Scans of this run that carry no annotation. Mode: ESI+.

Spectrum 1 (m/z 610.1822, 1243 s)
strong (>30%): 221.0840 355.0690
medium (5-30%): 149.0446 239.0947 266.9984 281.0506 285.0092 299.0610 400.9833 415.0359
weak (<5%): 147.0653 344.9757 418.9943

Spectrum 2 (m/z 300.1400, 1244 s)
strong (>30%): 282.2481 283.2201
medium (5-30%): 97.1132 98.1117 112.1111 166.8761 181.1730 215.2039 226.2247 239.0083 241.1347 242.1255 255.0493 268.2923
weak (<5%): 140.0001 159.0363 198.1917 212.1906 224.0716 243.1747 258.1728 259.1200 265.2319 272.2140

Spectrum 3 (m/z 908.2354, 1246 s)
strong (>30%): 281.0507 285.0092 341.0168 355.0691
medium (5-30%): 149.0443 223.0633 225.0423 266.9983 283.2626 299.0610 359.0281 429.0887
weak (<5%): 207.0312 371.1002

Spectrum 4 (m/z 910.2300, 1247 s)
strong (>30%): 281.0510 285.0089 341.0170 355.0695 356.0694 357.0667 359.0278
medium (5-30%): 149.0449 207.0347 223.0634 224.0643 225.0419 252.0305 266.9984 267.9980 268.9949 282.0510 283.0486 286.0106 287.0071 299.0604 300.0625 301.0590 342.0186 343.0156 360.0271 361.0261 429.0859 430.0917 431.0881
weak (<5%): 114.9037 120.1341 283.2607 337.8581 670.2589 714.7843

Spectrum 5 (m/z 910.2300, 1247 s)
strong (>30%): 280.9833 340.9710 355.0380 356.0642 357.0055 370.9673 372.0021 373.0462 428.9070 429.9619 431.0809 445.0844 446.0530 447.0243
medium (5-30%): 222.9253 266.9940 267.9335 268.9013 281.9573 282.9901 284.9737 298.9714 324.8471 326.9728 341.9442 342.9847 358.9679 504.1972 520.1149 521.0740 523.0712 824.7159 850.5681 881.5054 891.6568 893.6385

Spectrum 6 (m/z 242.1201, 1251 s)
strong (>30%): 182.1407 224.0771 225.0776
medium (5-30%): 125.1035 127.1238 139.0615 143.1630 153.1031 168.8371 182.9921 196.1443 197.1911 199.8616
weak (<5%): 98.9296 110.0930 114.0955 185.8488 207.2113

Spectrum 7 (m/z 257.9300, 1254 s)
strong (>30%): 240.2352 241.2060
medium (5-30%): 111.1124 127.9845 157.9599 184.1996 185.1131 186.8776 197.1430 198.1295 199.1566 215.9738 216.9877 221.2468 223.1797 224.1725 229.1651 239.2638 241.8319
weak (<5%): 71.0780 102.9808 109.1446 113.0710 125.0938 133.1367 140.0742 153.1419 174.1259 199.9673 211.1885 222.1895

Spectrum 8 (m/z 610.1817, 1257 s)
strong (>30%): 221.0840 355.0692
medium (5-30%): 147.0654 149.0446 239.0948 266.9984 281.0507 285.0092 299.0610 400.9835 415.0361
weak (<5%): 344.9758 418.9947

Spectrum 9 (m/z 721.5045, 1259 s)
strong (>30%): 636.2753 661.5348 663.3312 667.5776 685.5344 702.9062 703.6552 704.6545
medium (5-30%): 245.1343 277.3322 283.1099 283.8358 325.1803 335.0068 387.3548 419.2077 435.1172 465.3763 493.2842 523.5894 531.3527 535.5203 561.8068 575.3859 576.1187 595.3295 632.4520 640.5892 647.5731 659.6132 676.0741 679.5863 686.5368 689.6208 694.4844 713.0676

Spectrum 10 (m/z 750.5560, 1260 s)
strong (>30%): 663.3771
medium (5-30%): 607.4039 620.2132 664.7754 665.8019 686.5610 687.4426 690.5016 715.6348 732.1297 732.8719 733.6549
weak (<5%): 303.2189 355.0420 477.4489 525.2401 588.3732 606.7154 668.6205 669.4980 676.5671 691.7674 703.7751 705.6305 707.5522

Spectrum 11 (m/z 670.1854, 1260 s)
strong (>30%): 221.0842 341.0173 355.0695 359.0282 429.0879
medium (5-30%): 147.0655 149.0447 207.0320 225.0427 239.0950 266.9986 281.0509 285.0094 299.0614 400.9841 475.0030
weak (<5%): 415.0365 418.9945

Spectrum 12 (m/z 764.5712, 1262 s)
strong (>30%): 102.1273

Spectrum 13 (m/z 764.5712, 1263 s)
strong (>30%): 746.4235 747.3826
medium (5-30%): 263.1365 369.2520 370.9890 429.3976 482.2015 535.3902 608.4554 628.1244 631.4729 634.4904 663.5126 665.4391 666.7231 679.2394 701.4962 703.5075 704.6486 705.5635 706.3414 718.6080 720.6760 728.8843 729.6961 743.8409 745.6770 748.3881
weak (<5%): 235.7483 378.3882 439.1164 576.3890 591.4609 675.4937 686.6584 742.5710

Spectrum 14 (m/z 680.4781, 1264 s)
strong (>30%): 550.3191 606.3772 662.4321
medium (5-30%): 104.9723 408.6661 408.7461 475.7050 494.2545 512.2615 531.5982 568.3209 618.8317

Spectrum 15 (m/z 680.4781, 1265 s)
strong (>30%): 624.3713 662.4145
medium (5-30%): 568.3940 595.3009 596.1227 605.2916 606.3484 608.4543 623.2180 644.6741 645.5637 663.4322
weak (<5%): 544.1093 620.9811 622.0028 634.6757

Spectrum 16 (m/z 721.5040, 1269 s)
strong (>30%): 531.2064 658.6473 661.5221 675.3761 685.6338 703.6142 704.7507
medium (5-30%): 255.2744 269.1295 387.1082 495.2216 499.0125 500.2958 507.0861 535.4513 563.3483 564.5930 567.4818 575.4357 576.1910 579.7433 585.6422 589.4879 591.5023 602.6202 621.6094 623.4031 635.3583 645.6815 657.3425 663.4467 677.5889 698.5140 701.3480 702.6179 706.3790

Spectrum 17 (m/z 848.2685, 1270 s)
strong (>30%): 281.0506 341.0169 355.0690
medium (5-30%): 149.0448 223.0637 225.0427 266.9984 285.0092 299.0609 359.0278 371.1015 429.0881
weak (<5%): 147.0648 207.0314

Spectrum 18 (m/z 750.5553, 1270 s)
strong (>30%): 663.2513 732.5648
medium (5-30%): 195.0248 245.9060 328.9476 335.2798 436.2750 460.1072 494.0873 498.2429 506.1069 564.2747 607.3641 613.2900 632.2404 652.5424 661.7177 664.2491 665.3658 669.4922 687.2615 690.6527 691.3378 692.3127 707.1412 714.0198 714.8894 715.5831 731.7324 733.5192 737.5467 741.1236
weak (<5%): 560.5736 599.7697 629.7808 689.4977

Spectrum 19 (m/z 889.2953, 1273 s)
strong (>30%): 465.4638 870.6113
medium (5-30%): 117.8362 122.8674 128.0825 222.2365 238.0040 260.9782 384.6507 434.6615 476.8354 523.9871 564.9901 605.9526 649.5060 687.0798 772.0958 806.3806 835.8462 871.6246 874.2047

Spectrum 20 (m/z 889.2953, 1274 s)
strong (>30%): 804.1179 829.7117 870.6632 871.6778
medium (5-30%): 461.4613 513.2640 615.6017 641.7561 642.6332 645.6117 657.6750 699.6577 703.1708 714.6424 719.3914 746.6111 755.7256 757.7394 759.5525 768.1390 770.8146 773.8313 775.6141 793.7372 798.6636 800.7455 801.7861 804.8222 807.0788 815.7578 826.3976 828.0460 828.8356 831.1296 852.9986 872.8544

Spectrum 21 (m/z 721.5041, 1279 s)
strong (>30%): 661.4023 663.3408 703.6407 704.5726
medium (5-30%): 309.2639 371.2583 373.2890 387.2823 391.3162 441.1980 471.5302 507.6782 525.5334 532.1439 548.5197 574.7097 584.2735 585.0626 591.2603 601.0623 603.8123 617.5005 635.9329 636.6030 637.3608 643.6705 645.5034 658.3348 664.2275 665.4002 673.5147 675.3469 685.9448 694.7168 702.8726 713.7577

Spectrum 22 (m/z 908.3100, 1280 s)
strong (>30%): 355.0092 355.9971 356.9855 505.0775 817.1583
medium (5-30%): 266.9613 281.0276 283.1624 285.0610 341.0155 371.0677 372.0754 373.0988 414.9886 429.0594 430.1037 431.0453 445.0645 447.0624 503.1244 504.0017 521.1561 578.1721 579.0831 816.0880 823.5653 890.4287
weak (<5%): 282.0046 299.0311 343.0162 446.1180 489.0142 577.4952 801.2261 847.5493 889.6956

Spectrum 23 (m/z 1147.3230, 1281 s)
strong (>30%): 1113.3007
medium (5-30%): 267.0143 282.2381 296.9227 325.6981 355.2442 356.1348 357.2514 372.1484 429.7306 431.1366 445.2879 446.1627 503.2200 505.1752 652.7919 802.4362 1090.5631 1097.2511 1112.3354 1130.3032
weak (<5%): 299.0714 359.1255 552.2159 728.8450 1018.4427

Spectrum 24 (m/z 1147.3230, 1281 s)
strong (>30%): 1112.1755
medium (5-30%): 269.9104 284.8097 325.9364 340.9731 355.0981 356.0243 423.3797 429.0293 446.3621 577.0635 643.5858 651.0475 1084.7626 1096.0261 1111.0471
weak (<5%): 281.0342 297.6898 430.2428 445.1812 578.0927 1016.7775 1062.5055 1087.1019 1128.5292

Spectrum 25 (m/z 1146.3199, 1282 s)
strong (>30%): 355.0494 429.0583 1111.1669
medium (5-30%): 281.1175 324.9783 341.1805 445.1221 503.1444 519.4716 577.0375 1085.8932 1109.3353 1110.5132 1127.7023
weak (<5%): 265.0624 269.0286 285.0312 327.0150 371.0793 473.1077 813.8188 873.4582 1086.5703 1092.5651

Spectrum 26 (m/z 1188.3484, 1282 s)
strong (>30%): 345.3971 833.8963 869.4504 1076.7502 1095.9486 1104.0566 1126.0503 1128.5013 1171.4966
medium (5-30%): 343.2216 350.0958 681.4585 792.0447 1012.9838 1041.4580 1085.4152 1129.5471

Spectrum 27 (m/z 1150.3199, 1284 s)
strong (>30%): 354.9716 430.9983 447.1635 504.0283 1115.0217
medium (5-30%): 251.3150 280.9924 300.2601 355.9635 359.0266 373.0873 429.1331 445.2213 521.3118 578.9374 892.4745 981.9589 1023.7475 1131.9545 1132.8142
weak (<5%): 433.1308

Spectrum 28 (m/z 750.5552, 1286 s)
strong (>30%): 663.3381 664.7467 690.6224 732.6017 733.5841
medium (5-30%): 356.3044 474.4052 561.4278 563.4109 585.0032 603.7167 607.5559 618.6793 620.2637 652.6860 665.5984 666.2812 668.4295 669.4398 673.6254 674.4274 675.6624 677.8195 686.6737 689.6704 691.4589 692.3923 703.5055 704.4406 708.4527 714.0605 714.8964 715.6813 720.5442 723.5353 731.6656

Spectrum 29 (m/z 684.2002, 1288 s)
strong (>30%): 221.0841 341.0172 355.0694 359.0280 429.0878
medium (5-30%): 147.0654 149.0446 207.0320 223.0635 225.0426 239.0947 266.9986 281.0508 285.0093 299.0612 400.9839 475.0027
weak (<5%): 295.1026 415.0361 418.9946

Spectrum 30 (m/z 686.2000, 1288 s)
strong (>30%): 149.0446 221.0840 225.0426 341.0169 342.0176 343.0149 355.0691 356.0698 357.0669 359.0279 360.0284 361.0252 431.0862
medium (5-30%): 147.0653 151.0413 207.0317 222.0847 223.0791 226.0432 227.0387 239.0946 266.9987 281.0505 282.0514 283.0476 285.0091 286.0100 287.0062 299.0613 301.0582 400.9836 401.9846 402.9813 429.0875 430.0883 477.0004

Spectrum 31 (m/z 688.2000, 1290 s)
strong (>30%): 149.0447 221.0840 223.0801 341.0166 342.0172 343.0149 344.0150 345.0130 357.0668 361.0254 431.0859
medium (5-30%): 147.0653 151.0413 222.0842 225.0428 226.0432 227.0389 239.0952 241.0908 283.0475 285.0095 287.0061 355.0692 356.0695 358.0670 359.0359 359.0575 360.0284 362.0254 363.0234 402.9814 403.9818 404.9801 430.0876 432.0867 433.0838

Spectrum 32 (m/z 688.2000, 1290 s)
strong (>30%): 431.0555 432.0505 433.0331
medium (5-30%): 342.0078 342.9772 343.9709 345.0511 355.0728 356.0432 357.0443 358.0258 359.0736 429.0302 430.0843
weak (<5%): 341.0609 447.0846

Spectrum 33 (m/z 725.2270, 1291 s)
strong (>30%): 707.5427 708.4988
medium (5-30%): 175.1425 213.1077 275.2408 282.2417 297.2025 318.6947 337.2932 353.1533 413.1794 421.1680 423.2622 468.4533 489.5159 523.2715 537.3873 592.3851 593.7624 605.5971 607.3961 610.2017 615.7010 639.3708 640.0496 641.2369 654.8498 657.3698 661.8865 665.1887 670.2867 689.0280 690.6860 693.1581 715.6080 716.8047

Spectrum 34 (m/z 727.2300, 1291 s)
strong (>30%): 365.2932 455.4330 487.3445 539.2477 612.6994 639.4134 642.2985 667.5088 689.4117 709.5319 710.7595
medium (5-30%): 179.0063 189.1608 237.1996 248.9425 251.1754 319.1056 331.2434 395.3669 411.3501 429.1359 437.0953 439.3621 459.5121 527.6640 529.4440 571.5900 583.0959 597.0767 606.4781 607.2751 641.3093 643.0526 685.6135 693.4825 708.5680

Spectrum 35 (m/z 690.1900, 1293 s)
strong (>30%): 149.0445 151.0414 221.0841 223.0802 227.0390 343.0150 344.0151 345.0126 357.0668 358.0670 359.0646 361.0256 362.0251 363.0230 433.0843
medium (5-30%): 222.0849 224.0799 225.0437 226.0430 241.0907 283.0483 284.0488 287.0063 301.0579 342.0171 346.0140 347.0125 356.0703 360.0573 364.0213 365.0219 404.9811 431.0881 432.0856 434.0840 435.0817

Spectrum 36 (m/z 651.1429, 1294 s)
strong (>30%): 220.9639 281.1160 429.1052 489.1312 523.3579 566.1840 591.1206 595.2596 632.5771 633.5309
medium (5-30%): 283.2871 295.1411 299.0827 347.3900 353.1851 355.0904 386.1281 435.4244 437.3336 463.2262 491.3771 515.2120 518.4359 537.3608 563.2461 565.4946 569.4578 577.3872 593.0539 594.1140 605.4311 606.2862 609.5406 615.4614 616.7587 634.4529

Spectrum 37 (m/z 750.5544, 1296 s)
strong (>30%): 663.4230 665.3097 690.5053 692.4818 732.6743 733.6904
medium (5-30%): 387.8141 417.3168 459.3593 485.3839 516.6037 560.5398 575.9349 602.6653 615.1889 619.3074 620.1583 630.7485 640.5412 641.9633 652.5828 656.3516 661.6900 666.6636 673.5768 676.6049 686.3376 687.6251 691.6010 693.5983 704.4556 705.8530 713.9443 715.6866 731.8014 742.1357

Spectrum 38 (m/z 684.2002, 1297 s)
strong (>30%): 221.0840 341.0170 355.0691 359.0278 429.0876
medium (5-30%): 147.0653 149.0446 207.0318 223.0633 225.0425 239.0945 266.9984 281.0506 285.0092 299.0609 400.9836 475.0019
weak (<5%): 295.1023 415.0359 418.9941

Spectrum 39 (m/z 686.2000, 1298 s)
strong (>30%): 149.0445 221.0837 225.0424 341.0168 342.0177 343.0146 355.0690 357.0667 359.0275 360.0283 361.0251 431.0861
medium (5-30%): 147.0652 151.0410 207.0325 222.0840 223.0797 226.0424 227.0389 239.0950 241.0920 266.9986 268.9949 281.0511 283.0483 285.0095 286.0106 287.0058 299.0610 356.0689 400.9842 401.9856 402.9820 429.0868 430.0887 477.0005

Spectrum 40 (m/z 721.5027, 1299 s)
strong (>30%): 636.2477 661.4856 663.4856 703.5905 704.6393
medium (5-30%): 343.1766 371.0638 385.2065 389.2416 407.3360 465.4351 554.5455 561.5496 563.4933 585.2857 591.4114 592.5861 619.3962 631.7075 633.4885 637.2188 645.3235 647.4166 657.6642 658.4534 660.8782 665.3990 668.6594 674.9767 675.6615 685.4633 686.5892 694.5497 701.0021 702.6741 712.7750

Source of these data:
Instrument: LTQ Velos ETD
Study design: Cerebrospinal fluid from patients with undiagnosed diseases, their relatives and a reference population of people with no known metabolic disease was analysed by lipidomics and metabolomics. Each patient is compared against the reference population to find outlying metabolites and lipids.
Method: LC-MS/MS lipidomics, positive mode
Run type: blank
Title: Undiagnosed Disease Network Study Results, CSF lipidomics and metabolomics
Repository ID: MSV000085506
